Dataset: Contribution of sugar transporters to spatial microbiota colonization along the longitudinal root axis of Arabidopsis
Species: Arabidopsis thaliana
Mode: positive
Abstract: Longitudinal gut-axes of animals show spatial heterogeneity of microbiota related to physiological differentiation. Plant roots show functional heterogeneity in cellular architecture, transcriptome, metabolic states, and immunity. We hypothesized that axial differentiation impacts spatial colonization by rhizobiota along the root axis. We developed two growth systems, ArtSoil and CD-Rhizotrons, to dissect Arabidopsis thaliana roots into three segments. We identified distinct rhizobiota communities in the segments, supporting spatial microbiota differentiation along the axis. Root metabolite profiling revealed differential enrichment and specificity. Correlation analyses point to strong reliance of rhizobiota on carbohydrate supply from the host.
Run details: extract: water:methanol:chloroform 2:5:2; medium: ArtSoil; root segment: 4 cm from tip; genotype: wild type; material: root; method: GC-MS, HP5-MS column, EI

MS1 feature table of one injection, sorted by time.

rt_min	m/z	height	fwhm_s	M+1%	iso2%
22.81	192.993	3.5e3	2	-	-
22.81	269.031	2.4e3	3	-	-
22.82	217.089	6.2e3	2	-	-
22.83	328.021	3.3e3	2	-	-
22.84	255.011	3.6e3	46	-	-
22.84	191.998	2.5e3	6	-	-
22.86	356.064	2.8e3	1	-	-
22.87	217.085	5.3e3	2	-	-
22.87	470.383	3.9e3	2	43	12
22.87	133.013	7.1e3	30	-	-
22.87	343.024	3.8e3	10	-	-
22.88	207.154	3.1e3	16	-	-
22.88	356.062	2.8e3	33	-	-
22.88	118.996	3.1e3	49	-	-
22.90	269.036	2.5e3	7	-	-
22.90	217.087	5.4e3	9	-	-
22.91	176.982	3.2e3	13	-	-
22.92	297.126	7.7e3	2	-	-
22.93	328.020	3.2e3	6	-	-
22.96	327.018	9.0e3	13	-	-
22.98	269.034	2.3e3	2	-	-
22.98	328.025	3.3e3	1	-	-
22.98	403.031	2.9e3	19	-	-
22.99	482.383	1.4e4	2	36	13
23.01	195.048	2.2e3	5	-	-
23.02	328.017	2.9e3	1	-	-
23.03	343.027	3.5e3	2	-	-
23.03	129.064	2.4e3	3	-	-
23.03	269.031	2.2e3	2	-	-
23.05	162.966	2.3e3	36	-	-
23.06	217.089	5.0e3	2	-	-
23.06	297.124	2.7e3	2	-	-
23.07	217.085	5.0e3	3	-	-
23.08	129.067	2.5e3	12	-	-
23.08	269.032	2.4e3	3	-	-
23.09	343.025	3.8e3	8	-	-
23.09	403.035	2.7e3	2	40	-
23.13	195.047	2.2e3	2	-	-
23.15	192.992	3.8e3	1	-	-
23.15	187.143	2.2e3	2	-	-
23.16	91.052	1.2e4	3	-	-
23.16	163.144	7.0e3	2	19	-
23.16	120.089	5.9e3	2	-	-
23.16	123.113	4.5e3	2	-	-
23.16	215.172	3.1e3	2	-	-
23.16	328.022	3.0e3	5	-	-
23.16	106.073	2.9e3	2	-	-
23.16	85.099	2.8e3	2	-	-
23.16	247.235	2.8e3	2	-	-
23.16	134.104	2.8e3	2	-	-
23.16	315.297	2.7e3	2	-	-
23.16	108.089	2.6e3	3	-	-
23.16	115.051	2.3e3	4	-	-
23.16	122.103	2.3e3	2	-	-
23.16	158.103	2.3e3	2	-	-
23.16	92.057	2.3e3	3	-	-
23.16	95.083	1.5e4	2	-	-
23.16	105.067	1.4e4	2	-	-
23.16	145.097	1.4e4	2	-	-
23.16	81.068	1.4e4	2	10	-
23.16	119.082	1.3e4	2	-	-
23.16	121.098	1.3e4	2	-	-
23.16	255.204	1.1e4	2	26	-
23.16	107.082	1.1e4	2	-	-
23.16	342.319	1.0e4	2	-	-
23.16	131.080	9.5e3	2	-	-
23.16	159.112	9.4e3	2	-	-
23.16	133.097	9.3e3	2	-	-
23.16	161.128	9.1e3	2	-	-
23.16	93.067	8.7e3	2	-	-
23.16	143.082	7.5e3	2	-	-
23.16	130.072	6.5e3	2	-	-
23.16	457.374	6.3e3	2	45	11
23.16	173.128	5.8e3	2	-	-
23.16	117.066	5.6e3	2	-	-
23.16	217.188	5.2e3	2	20	-
23.16	71.084	4.9e3	2	-	-
23.16	83.083	4.8e3	2	-	-
23.16	97.098	4.3e3	2	12	-
23.16	146.103	4.3e3	2	-	-
23.16	148.116	4.3e3	2	-	-
23.16	192.989	4.2e3	7	-	-
23.16	157.096	4.0e3	2	-	-
23.16	111.114	3.5e3	2	-	-
23.16	189.158	3.4e3	2	-	-
23.16	171.112	3.0e3	2	-	-
23.16	137.128	2.8e3	2	-	-
23.16	233.222	2.5e3	1	-	-
23.16	144.089	2.5e3	2	-	-
23.16	340.304	2.3e3	2	-	-
23.16	191.173	2.3e3	2	-	-
23.16	96.087	2.3e3	3	-	-
23.16	214.163	2.3e3	2	-	-
23.16	227.173	2.3e3	2	-	-
23.16	229.188	2.2e3	2	-	-
23.17	147.108	1.5e4	1	-	-
23.17	109.098	8.4e3	2	-	-
23.17	135.112	7.4e3	2	-	-
23.17	69.068	7.1e3	2	-	-
23.17	261.250	6.9e3	2	21	-
